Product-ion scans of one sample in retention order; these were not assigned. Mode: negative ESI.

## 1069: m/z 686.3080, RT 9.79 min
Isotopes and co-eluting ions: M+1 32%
126.900:15 312.290:100 456.273:12 476.282:15 641.544:10 641.571:37 642.576:13

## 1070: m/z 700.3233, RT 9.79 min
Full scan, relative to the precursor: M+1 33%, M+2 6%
126.906:12 312.290:100 313.294:32 426.276:5 456.268:14 476.276:11 496.285:11 516.291:17 641.575:34 642.578:10

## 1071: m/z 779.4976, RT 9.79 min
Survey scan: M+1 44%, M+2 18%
226.837:11 779.494:100

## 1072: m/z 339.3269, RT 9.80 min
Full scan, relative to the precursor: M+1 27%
295.263:100

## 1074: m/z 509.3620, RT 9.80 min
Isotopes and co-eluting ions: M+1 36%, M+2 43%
126.905:100

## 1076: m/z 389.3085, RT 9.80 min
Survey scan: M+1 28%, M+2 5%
329.285:100

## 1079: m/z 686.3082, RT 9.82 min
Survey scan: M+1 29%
312.292:100 313.298:14 456.271:12 476.281:21 496.262:17 516.293:18 641.577:70 642.573:15

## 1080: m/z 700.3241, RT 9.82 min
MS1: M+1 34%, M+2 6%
264.991:8 305.004:6 312.290:100 313.295:22 314.297:4 405.033:4 416.255:4 427.279:4 456.265:11 476.274:9 477.283:5 496.284:18 496.323:4 497.283:8 516.277:8 516.293:8 517.289:4 540.277:7 580.280:3 641.546:5 641.576:34 642.576:11

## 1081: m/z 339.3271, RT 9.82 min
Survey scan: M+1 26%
339.327:100

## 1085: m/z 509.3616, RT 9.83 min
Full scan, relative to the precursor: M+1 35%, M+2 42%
509.260:100

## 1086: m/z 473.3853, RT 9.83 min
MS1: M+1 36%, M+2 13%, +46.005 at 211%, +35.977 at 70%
219.089:9 473.385:100

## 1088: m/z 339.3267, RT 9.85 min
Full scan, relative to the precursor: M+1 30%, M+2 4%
295.262:13 339.327:100

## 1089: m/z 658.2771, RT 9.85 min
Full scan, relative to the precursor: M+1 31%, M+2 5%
126.906:79 284.259:100 612.311:50

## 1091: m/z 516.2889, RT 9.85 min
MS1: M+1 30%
516.287:100

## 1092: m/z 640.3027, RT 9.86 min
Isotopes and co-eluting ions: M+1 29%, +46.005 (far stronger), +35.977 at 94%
161.104:87 162.103:48 311.294:34 312.288:100 540.273:51

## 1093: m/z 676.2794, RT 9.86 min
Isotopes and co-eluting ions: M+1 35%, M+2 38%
126.902:100 126.905:100 174.078:62 639.494:77

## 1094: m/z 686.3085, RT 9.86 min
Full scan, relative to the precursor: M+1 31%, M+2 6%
126.907:9 312.291:100 313.295:21 476.274:16 496.282:10 516.283:12 517.293:9 560.274:11 641.574:88 642.572:15

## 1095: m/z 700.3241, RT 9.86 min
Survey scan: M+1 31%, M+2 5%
126.905:3 216.988:4 264.991:8 274.994:3 305.001:6 312.291:100 313.295:18 402.887:3 405.029:4 436.263:5 456.271:9 457.271:4 476.274:15 477.280:6 496.280:17 497.283:6 516.286:14 517.292:6 532.972:4 540.272:6 641.570:25 642.579:10

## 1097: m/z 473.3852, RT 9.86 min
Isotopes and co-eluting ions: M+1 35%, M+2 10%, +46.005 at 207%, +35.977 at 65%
219.085:19 473.386:100

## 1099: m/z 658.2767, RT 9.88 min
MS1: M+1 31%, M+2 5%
285.261:72 286.265:54 312.294:100 612.332:58

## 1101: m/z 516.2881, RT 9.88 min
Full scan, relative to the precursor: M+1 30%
502.360:100

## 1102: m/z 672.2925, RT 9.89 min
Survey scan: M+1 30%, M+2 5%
284.260:100 305.006:14 340.331:11 428.236:11 448.235:20 449.246:13 468.247:16 488.250:16

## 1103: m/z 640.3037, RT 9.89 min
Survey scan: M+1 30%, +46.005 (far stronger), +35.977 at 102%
283.263:52 311.294:74 312.293:100

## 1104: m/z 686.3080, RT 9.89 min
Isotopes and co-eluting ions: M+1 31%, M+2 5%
312.292:100 313.284:12 313.297:12 426.284:8 456.269:11 476.273:11 496.279:16 516.282:9 516.293:8 517.288:8 641.576:24 642.591:8

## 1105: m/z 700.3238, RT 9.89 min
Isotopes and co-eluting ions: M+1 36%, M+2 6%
284.998:2 304.998:3 305.003:3 312.291:100 313.292:13 314.294:3 405.031:2 426.282:2 436.265:4 456.268:7 457.269:4 476.277:13 477.278:4 496.283:17 497.284:5 516.291:10 540.273:5 560.278:3 561.287:2 641.574:22 642.576:9

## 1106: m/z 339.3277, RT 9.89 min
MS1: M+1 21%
339.327:100 339.350:8

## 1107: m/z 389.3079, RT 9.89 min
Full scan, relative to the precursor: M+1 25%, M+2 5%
329.289:100

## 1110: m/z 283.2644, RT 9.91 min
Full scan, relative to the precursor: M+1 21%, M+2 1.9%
265.251:1 283.264:100

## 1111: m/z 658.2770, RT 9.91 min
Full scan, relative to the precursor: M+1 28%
126.905:72 284.260:90 312.289:100 313.296:41

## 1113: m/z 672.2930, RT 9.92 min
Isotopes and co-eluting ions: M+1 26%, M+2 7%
264.991:10 282.283:30 284.259:100 285.263:27 340.320:10 341.332:11 428.232:14 429.234:12 488.262:10 611.326:10 625.306:11 625.354:11

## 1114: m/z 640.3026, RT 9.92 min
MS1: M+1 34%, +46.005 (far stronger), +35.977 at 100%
161.102:100 283.262:50

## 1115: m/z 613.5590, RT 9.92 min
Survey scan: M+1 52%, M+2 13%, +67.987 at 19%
283.264:100 284.267:23

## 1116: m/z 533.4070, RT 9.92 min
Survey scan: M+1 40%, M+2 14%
473.384:100 474.387:33 475.381:6 475.392:4

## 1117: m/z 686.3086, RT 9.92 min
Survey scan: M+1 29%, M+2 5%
216.992:9 312.292:100 313.294:31 456.273:15 457.268:11 476.273:9 496.284:9 516.286:18 540.272:12 641.576:32 642.574:9

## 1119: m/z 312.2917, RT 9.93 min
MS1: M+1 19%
311.172:100

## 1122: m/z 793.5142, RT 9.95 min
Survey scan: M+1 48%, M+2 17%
126.906:1 793.514:100

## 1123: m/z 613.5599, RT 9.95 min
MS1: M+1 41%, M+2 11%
283.265:100 284.268:19

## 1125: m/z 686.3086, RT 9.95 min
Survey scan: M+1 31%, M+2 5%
126.904:6 298.277:11 305.002:9 312.291:100 313.295:14 391.025:10 456.270:8 476.275:19 496.278:7 498.286:8 516.268:7 516.285:18 641.576:18 642.579:7

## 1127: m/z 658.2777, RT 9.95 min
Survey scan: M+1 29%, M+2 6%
284.252:44 284.258:58 312.289:100 468.257:37 577.280:51

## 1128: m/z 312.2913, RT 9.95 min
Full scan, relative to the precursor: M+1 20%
311.277:100 312.297:76

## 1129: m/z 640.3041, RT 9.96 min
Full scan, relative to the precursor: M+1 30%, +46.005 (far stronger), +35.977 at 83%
161.101:100 283.261:32 311.284:20

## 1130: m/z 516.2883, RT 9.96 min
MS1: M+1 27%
473.389:100

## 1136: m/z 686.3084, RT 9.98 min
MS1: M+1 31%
126.907:10 137.914:14 312.291:100 313.297:33 324.255:15 476.275:40 477.279:13 496.282:20 497.275:14 516.293:19 641.572:54 642.573:10

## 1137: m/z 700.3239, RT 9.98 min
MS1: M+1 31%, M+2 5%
264.992:5 305.003:3 312.292:100 312.326:2 313.296:22 365.012:2 436.262:4 456.270:5 457.277:2 476.277:15 477.278:6 496.279:11 497.281:6 516.288:14 517.292:5 540.272:3 641.573:30 642.570:7

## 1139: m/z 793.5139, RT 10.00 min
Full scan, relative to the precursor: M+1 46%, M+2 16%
793.415:1 793.513:100 793.580:1 793.621:1

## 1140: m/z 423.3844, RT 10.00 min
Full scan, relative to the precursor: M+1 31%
423.383:100

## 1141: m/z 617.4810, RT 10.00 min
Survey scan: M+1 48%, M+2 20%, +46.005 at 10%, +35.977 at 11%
283.264:35 284.274:15 363.186:63 364.184:24 365.192:15 531.370:86 532.370:28 601.450:100 602.454:30 617.482:31

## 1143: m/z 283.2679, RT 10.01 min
221.071:1 283.265:100

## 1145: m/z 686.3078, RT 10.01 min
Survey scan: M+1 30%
126.904:9 284.990:9 305.001:11 312.290:100 313.293:17 391.019:14 456.274:9 476.274:10 496.274:13 516.285:21 641.571:49

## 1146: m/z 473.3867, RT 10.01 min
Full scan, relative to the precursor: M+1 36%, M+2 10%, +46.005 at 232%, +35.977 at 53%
387.279:15 473.386:100

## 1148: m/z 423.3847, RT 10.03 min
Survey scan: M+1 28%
422.270:6 423.383:100

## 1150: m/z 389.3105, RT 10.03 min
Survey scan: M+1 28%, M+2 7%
329.290:85 330.293:100

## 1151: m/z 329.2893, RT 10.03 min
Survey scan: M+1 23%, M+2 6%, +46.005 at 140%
283.266:22 284.267:9 311.274:5 313.257:8 314.261:6 329.289:100

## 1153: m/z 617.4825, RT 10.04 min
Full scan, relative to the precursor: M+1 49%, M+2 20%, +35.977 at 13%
283.258:16 283.267:17 284.264:20 363.186:100 364.186:26 502.417:13 531.271:14 531.371:58 532.372:39 533.368:21 601.449:91 602.457:29

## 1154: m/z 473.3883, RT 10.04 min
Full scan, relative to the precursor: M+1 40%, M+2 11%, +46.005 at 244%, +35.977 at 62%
457.353:16 473.384:100

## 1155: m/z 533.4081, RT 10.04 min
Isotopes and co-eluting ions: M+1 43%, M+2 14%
112.985:3 232.086:4 457.357:5 473.386:100 474.388:39 475.389:7

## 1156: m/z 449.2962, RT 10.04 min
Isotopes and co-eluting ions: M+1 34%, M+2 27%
363.186:100 364.187:51 433.263:83 434.265:30

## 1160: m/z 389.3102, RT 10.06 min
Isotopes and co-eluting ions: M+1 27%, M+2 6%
329.289:100

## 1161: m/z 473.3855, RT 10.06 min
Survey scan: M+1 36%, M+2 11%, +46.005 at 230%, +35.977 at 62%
219.084:14 473.385:100

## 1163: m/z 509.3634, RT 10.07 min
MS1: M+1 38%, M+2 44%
509.264:100

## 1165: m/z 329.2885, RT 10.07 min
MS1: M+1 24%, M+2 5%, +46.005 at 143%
269.248:2 283.266:12 284.270:4 295.243:3 311.269:6 312.282:4 313.259:8 329.289:100

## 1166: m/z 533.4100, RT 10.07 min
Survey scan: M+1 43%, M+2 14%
126.905:11 473.385:100 473.416:6 474.387:31 475.383:12

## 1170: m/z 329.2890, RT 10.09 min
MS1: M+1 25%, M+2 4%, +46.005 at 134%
221.156:3 282.250:2 283.269:7 311.277:8 313.256:3 329.289:100

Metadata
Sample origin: Asparagopsis taxiformis
Mass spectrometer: Bruker timsTOF
Study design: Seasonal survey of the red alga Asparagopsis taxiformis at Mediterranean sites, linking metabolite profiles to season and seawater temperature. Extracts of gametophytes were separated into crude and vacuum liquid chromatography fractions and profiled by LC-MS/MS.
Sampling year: 2021
Time: Fall
Material: gametophyte thalli
Run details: month: 10; temp: 27
Dataset: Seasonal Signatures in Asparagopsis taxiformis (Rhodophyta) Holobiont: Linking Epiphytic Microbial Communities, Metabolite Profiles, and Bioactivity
